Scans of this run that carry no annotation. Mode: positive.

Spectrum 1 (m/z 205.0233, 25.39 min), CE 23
88.0171 (0.09), 88.9782 (0.17), 176.8940 (0.11), 205.0233 (1.00)

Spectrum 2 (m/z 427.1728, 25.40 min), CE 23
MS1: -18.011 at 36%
103.8471 (0.23), 107.9862 (0.19), 116.0940 (0.19), 150.1066 (0.24), 202.0895 (0.37), 234.9979 (0.21), 246.8916 (0.22), 287.0580 (0.20), 318.2875 (0.17), 427.1725 (1.00)

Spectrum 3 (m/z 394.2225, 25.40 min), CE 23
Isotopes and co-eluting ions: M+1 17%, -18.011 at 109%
54.9084 (0.50), 112.1190 (0.47), 159.0552 (0.49), 202.0895 (1.00), 228.9706 (0.51), 311.9899 (0.49), 342.8607 (0.51), 376.3836 (0.50)

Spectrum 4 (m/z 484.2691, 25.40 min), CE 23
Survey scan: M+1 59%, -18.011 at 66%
189.1254 (0.20), 300.7010 (0.20), 312.3783 (0.20), 477.4140 (0.20), 484.2754 (1.00)

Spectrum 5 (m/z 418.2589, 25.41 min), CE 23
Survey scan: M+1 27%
88.9783 (0.33), 202.0895 (0.54), 228.9604 (1.00), 240.2739 (0.30)

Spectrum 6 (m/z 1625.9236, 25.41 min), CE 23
208.6528 (0.78), 317.3047 (0.90), 318.7888 (0.86), 386.2119 (0.83), 435.6794 (0.88), 538.7266 (0.82), 1044.1729 (1.00)

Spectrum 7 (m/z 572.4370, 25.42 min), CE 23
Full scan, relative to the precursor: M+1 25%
189.1013 (0.69), 202.0894 (1.00), 309.8412 (0.56), 341.0306 (0.58), 355.2610 (0.58)

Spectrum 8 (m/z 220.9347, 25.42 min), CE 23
79.8752 (0.17), 90.9767 (1.00), 138.8705 (0.21)

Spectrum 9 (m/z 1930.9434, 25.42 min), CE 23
151.4721 (0.57), 157.1456 (0.83), 158.2500 (0.56), 175.4661 (0.63), 202.0894 (1.00), 380.2096 (0.58), 388.0025 (0.59), 708.5710 (0.56), 844.6096 (0.64), 1428.1052 (0.71)

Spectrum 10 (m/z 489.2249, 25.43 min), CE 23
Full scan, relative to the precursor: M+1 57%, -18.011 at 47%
79.0565 (0.05), 143.8126 (0.05), 202.0893 (0.08), 226.8058 (0.06), 239.0553 (0.05), 489.2246 (1.00)

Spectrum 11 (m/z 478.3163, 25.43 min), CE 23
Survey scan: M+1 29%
51.0879 (0.65), 55.9296 (0.68), 88.9782 (0.93), 92.2646 (0.75), 107.4336 (0.68), 159.7048 (0.66), 163.5255 (0.78), 183.5373 (0.69), 237.5580 (0.70), 375.6374 (1.00)

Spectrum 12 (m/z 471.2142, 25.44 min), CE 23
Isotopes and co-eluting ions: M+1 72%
57.8904 (0.15), 65.9799 (0.16), 81.9536 (0.15), 94.8842 (0.14), 202.0894 (0.25), 296.7423 (0.14), 408.8751 (0.13), 471.2129 (1.00)

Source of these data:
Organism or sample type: Homo sapiens
Acquired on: Thermo Orbitrap Exploris 240
Preparation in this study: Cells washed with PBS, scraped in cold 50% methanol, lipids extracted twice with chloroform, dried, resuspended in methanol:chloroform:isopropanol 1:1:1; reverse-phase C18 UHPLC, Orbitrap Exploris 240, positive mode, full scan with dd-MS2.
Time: 24 hours post infection
Strain: HFF-hTERT fibroblasts
Material: cultured fibroblast cells
Treatment: HCMV infection (TB40/E-GFP)
Project: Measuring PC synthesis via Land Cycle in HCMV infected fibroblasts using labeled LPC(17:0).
